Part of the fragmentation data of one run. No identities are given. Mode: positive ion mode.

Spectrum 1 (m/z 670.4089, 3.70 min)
89.059	57
124.083	18
133.084	100
177.112	36
221.138	46
243.151	24
265.165	16
298.906	18
553.190	16
667.893	44

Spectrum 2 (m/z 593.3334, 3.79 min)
211.123	14
285.159	15
343.164	85
344.173	90
345.178	28
468.255	20
469.255	13
470.266	26
591.314	32
593.336	100

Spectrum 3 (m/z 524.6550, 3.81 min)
89.059	100
133.084	97
146.093	20
155.101	16
177.113	58
199.126	15
215.125	26
221.136	45
232.127	22
254.144	19

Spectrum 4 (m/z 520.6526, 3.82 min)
87.045	23
89.061	68
102.068	49
133.085	100
146.093	36
164.105	20
168.107	15
177.110	54
199.127	17
221.138	22

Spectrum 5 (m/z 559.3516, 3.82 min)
89.059	13
215.127	100
216.130	12
259.151	11
303.179	8
523.312	22
541.321	21
557.309	12
557.644	11
559.349	19

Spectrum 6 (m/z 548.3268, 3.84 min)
89.059	84
131.069	22
133.085	100
155.099	26
166.089	49
168.110	26
177.112	64
188.105	58
221.139	65
254.142	30

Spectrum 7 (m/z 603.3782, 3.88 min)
133.085	9
177.109	10
215.126	100
216.129	13
259.153	13
303.180	12
347.205	8
567.337	13
585.350	17
603.377	15

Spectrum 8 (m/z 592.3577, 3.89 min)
89.060	100
133.087	60
166.088	21
177.110	48
188.103	23
199.125	40
221.134	26
232.133	35
283.170	22
584.646	16

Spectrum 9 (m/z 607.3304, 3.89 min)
89.058	14
133.083	10
166.089	8
190.119	8
265.164	6
301.153	5
321.115	6
408.672	6
605.380	5
607.329	100

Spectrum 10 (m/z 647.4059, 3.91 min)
89.060	10
133.083	10
215.126	100
216.130	12
259.152	16
303.180	9
611.360	16
612.356	5
629.377	15
647.401	26

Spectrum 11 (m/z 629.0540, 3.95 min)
89.058	50
133.084	100
155.095	25
177.113	67
203.076	21
221.135	27
243.153	19
254.143	42
276.158	16
622.048	16

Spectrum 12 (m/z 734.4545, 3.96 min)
133.084	12
215.127	91
216.133	9
241.141	9
259.153	11
303.179	15
347.199	8
699.414	8
717.421	9
734.456	100

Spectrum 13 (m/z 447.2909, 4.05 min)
86.098	3
193.050	11
237.075	6
273.151	3
384.208	5
428.312	5
429.116	5
430.328	3
445.282	3
447.292	100

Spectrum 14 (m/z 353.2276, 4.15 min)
83.082	5
185.984	5
193.051	6
209.155	8
256.922	6
281.984	6
287.123	8
305.127	7
351.701	7
353.228	100

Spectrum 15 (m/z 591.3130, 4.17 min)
199.133	20
299.139	73
346.191	22
406.209	20
464.212	26
465.218	32
466.235	84
467.236	31
589.301	38
591.316	100

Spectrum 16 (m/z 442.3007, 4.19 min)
89.059	8
90.064	4
143.105	100
144.109	8
321.123	7
382.252	5
425.278	27
426.277	9
440.208	4
440.318	6

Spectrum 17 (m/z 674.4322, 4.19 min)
87.043	16
133.082	21
164.106	16
177.109	22
199.132	100
200.136	34
292.115	15
298.172	14
555.050	13
674.439	83

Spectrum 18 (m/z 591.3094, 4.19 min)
299.142	57
333.184	20
346.191	17
464.222	19
465.223	37
466.237	68
467.240	36
588.337	16
589.300	65
591.316	100

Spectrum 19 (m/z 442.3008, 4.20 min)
89.060	8
133.084	8
143.105	100
144.109	14
361.247	4
406.493	4
425.276	16
426.265	5
440.191	6
442.300	14

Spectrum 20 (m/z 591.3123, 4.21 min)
299.138	34
334.184	18
346.191	27
347.194	15
464.219	13
465.221	49
466.235	100
467.236	25
589.308	81
591.320	72

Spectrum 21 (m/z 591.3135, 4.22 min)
299.140	36
332.170	19
346.192	21
405.224	17
464.213	24
465.223	18
466.236	100
467.235	27
589.299	32
591.317	97

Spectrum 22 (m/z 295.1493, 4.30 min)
101.029	6
102.095	6
153.126	7
179.020	6
235.127	19
238.085	7
245.001	6
245.081	5
282.136	7
295.149	100

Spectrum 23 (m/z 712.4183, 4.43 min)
221.136	28
227.120	23
349.186	24
358.066	20
429.115	31
495.584	21
524.164	22
568.640	21
710.720	21
712.416	100

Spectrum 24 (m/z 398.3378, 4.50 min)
81.071	2
115.958	2
116.003	2
197.773	2
213.052	2
231.089	2
251.096	2
376.999	2
396.330	11
398.340	100

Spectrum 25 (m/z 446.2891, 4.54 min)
109.099	10
121.064	17
211.140	10
245.157	13
325.254	14
335.235	18
371.093	10
371.256	14
444.350	14
446.292	100

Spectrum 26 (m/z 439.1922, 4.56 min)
81.069	30
135.079	31
136.122	34
192.973	32
211.023	32
248.123	37
319.149	100
379.184	36
405.696	44
436.159	40

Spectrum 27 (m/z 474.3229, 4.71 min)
154.087	16
225.133	11
265.192	12
329.238	11
431.173	19
435.528	13
457.953	14
471.252	22
472.343	100
474.321	22

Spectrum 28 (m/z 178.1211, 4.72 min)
95.050	11
119.048	11
120.052	8
127.110	9
150.024	9
150.053	12
158.960	6
161.124	7
175.085	8
178.122	100

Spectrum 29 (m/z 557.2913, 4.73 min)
117.093	6
133.087	14
135.827	6
151.097	6
223.097	5
425.202	6
540.778	5
541.393	7
546.577	5
557.293	100

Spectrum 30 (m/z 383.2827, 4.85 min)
133.085	3
171.137	100
172.140	11
365.252	13

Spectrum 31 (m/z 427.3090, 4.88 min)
171.137	100
172.140	14
409.278	16
410.283	4

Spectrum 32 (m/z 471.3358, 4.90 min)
89.060	3
171.137	100
172.140	11
453.307	18
454.311	5
471.338	4

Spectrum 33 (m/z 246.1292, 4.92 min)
102.946	7
123.081	10
124.085	20
161.061	7
171.137	12
189.035	8
212.144	7
225.068	7
230.072	7
246.127	100

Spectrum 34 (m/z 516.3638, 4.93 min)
89.059	5
133.085	4
171.137	100
172.141	11
497.332	22
498.336	6
514.359	23

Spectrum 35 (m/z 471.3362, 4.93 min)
133.085	3
171.136	100
172.139	10
177.111	3
453.305	15
454.306	4
471.336	6

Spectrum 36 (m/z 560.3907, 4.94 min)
89.059	5
133.085	5
171.137	100
172.141	11
541.358	18
542.362	5
558.385	33

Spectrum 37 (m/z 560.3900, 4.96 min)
89.059	5
133.086	5
171.137	100
172.140	12
541.358	20
542.361	7
558.385	40

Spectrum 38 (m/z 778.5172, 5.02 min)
89.060	6
133.086	6
171.137	100
172.141	10
177.109	4
761.485	7
762.490	4
778.518	78

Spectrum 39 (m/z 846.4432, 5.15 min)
119.085	56
133.062	9
135.079	53
136.087	8
281.138	17
415.209	100
416.214	28
432.238	22
433.247	9
437.191	32

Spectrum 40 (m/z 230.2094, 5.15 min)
90.053	11
133.029	9
148.099	10
148.967	8
155.969	9
184.192	9
202.215	58
203.223	13
212.199	32
230.211	100

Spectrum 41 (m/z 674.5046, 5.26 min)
113.058	11
117.090	52
175.135	21
189.106	11
233.182	14
357.140	21
358.144	20
555.109	9
657.486	13
674.509	100

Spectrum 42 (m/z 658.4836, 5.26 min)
115.076	11
117.089	100
133.084	14
175.134	52
176.132	10
221.138	14
233.171	25
291.216	28
349.257	17
407.298	11

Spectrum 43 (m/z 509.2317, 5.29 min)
115.059	11
184.129	13
208.089	10
209.147	13
247.170	11
311.027	12
353.192	12
390.197	16
449.216	12
509.236	100

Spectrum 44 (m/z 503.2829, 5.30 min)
107.088	15
109.103	13
201.116	12
279.141	10
357.143	13
368.257	16
435.144	11
457.285	16
458.292	10
503.279	100

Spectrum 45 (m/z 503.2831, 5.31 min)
89.060	8
129.076	6
191.104	6
193.085	7
265.186	6
307.193	11
309.209	7
367.205	10
457.289	13
503.285	100

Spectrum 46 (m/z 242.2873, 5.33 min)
85.101	100
95.084	57
123.112	38
137.130	29
155.097	50
202.216	34
227.034	64
236.943	43

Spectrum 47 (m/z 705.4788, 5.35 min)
142.075	7
145.099	7
149.130	7
211.143	9
243.215	6
337.247	8
355.262	8
357.280	100
358.281	44
702.448	7

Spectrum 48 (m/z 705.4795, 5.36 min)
135.115	8
337.251	11
355.261	32
356.268	9
357.280	100
358.284	14
373.271	51
374.276	13
375.289	18
423.174	11

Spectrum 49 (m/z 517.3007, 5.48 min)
135.117	14
161.134	9
167.110	10
199.129	13
219.141	9
261.195	10
264.270	9
275.101	9
403.167	9
517.298	100

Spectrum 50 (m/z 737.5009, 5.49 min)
181.099	4
291.219	4
387.135	4
405.164	5
679.299	5
699.302	4
711.396	4
733.551	4
735.496	4
737.506	100

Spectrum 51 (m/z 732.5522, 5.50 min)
89.060	100
148.117	78
301.042	72
315.198	78
343.192	72
360.764	96
437.193	90
438.193	88
723.060	72
730.446	92

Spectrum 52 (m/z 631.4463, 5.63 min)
89.059	5
133.085	9
199.169	100
200.171	14
613.414	13
614.416	4
631.450	16

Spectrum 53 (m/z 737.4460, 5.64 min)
133.084	25
171.124	32
177.109	19
199.170	31
200.166	19
565.285	21
614.083	24
679.440	31
734.399	21
735.486	100

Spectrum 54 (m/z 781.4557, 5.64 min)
133.085	8
199.168	18
517.300	5
541.313	5
710.385	7
768.152	5
778.424	6
778.503	6
779.507	14
781.459	100

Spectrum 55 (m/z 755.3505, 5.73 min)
159.113	11
577.288	10
633.328	24
635.313	13
693.349	30
695.322	19
696.332	13
753.300	10
753.373	88
755.355	100

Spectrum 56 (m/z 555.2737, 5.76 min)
89.061	19
140.082	11
177.114	17
227.198	13
352.217	14
495.259	12
553.276	20
553.304	14
553.341	18
555.277	100

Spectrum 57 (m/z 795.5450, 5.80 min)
171.136	5
197.106	3
215.128	4
371.162	3
791.590	3
792.583	5
792.980	3
793.459	3
793.530	3
795.548	100

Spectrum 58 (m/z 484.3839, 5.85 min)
89.060	51
133.084	53
177.112	26
273.246	12
283.174	10
327.200	61
328.203	8
467.358	100
468.353	22
484.386	83

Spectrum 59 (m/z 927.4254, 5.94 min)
173.134	13
183.117	14
485.292	14
685.360	14
687.337	17
747.360	15
865.426	29
923.447	16
925.438	100
927.431	97

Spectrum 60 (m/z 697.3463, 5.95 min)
101.060	8
133.084	14
217.145	13
385.179	14
455.286	16
517.272	10
635.342	22
637.324	20
695.367	89
697.338	100

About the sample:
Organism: Homo sapiens
Instrument: maXis impact HD
Study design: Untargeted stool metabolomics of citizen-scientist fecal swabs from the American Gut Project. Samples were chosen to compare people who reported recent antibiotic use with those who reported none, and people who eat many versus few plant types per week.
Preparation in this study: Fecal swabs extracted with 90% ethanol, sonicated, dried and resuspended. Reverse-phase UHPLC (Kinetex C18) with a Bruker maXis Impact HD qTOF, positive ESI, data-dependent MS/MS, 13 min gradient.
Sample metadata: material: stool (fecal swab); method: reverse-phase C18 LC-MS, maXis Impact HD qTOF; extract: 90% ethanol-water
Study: American Gut Phase 1 - Metabolomics
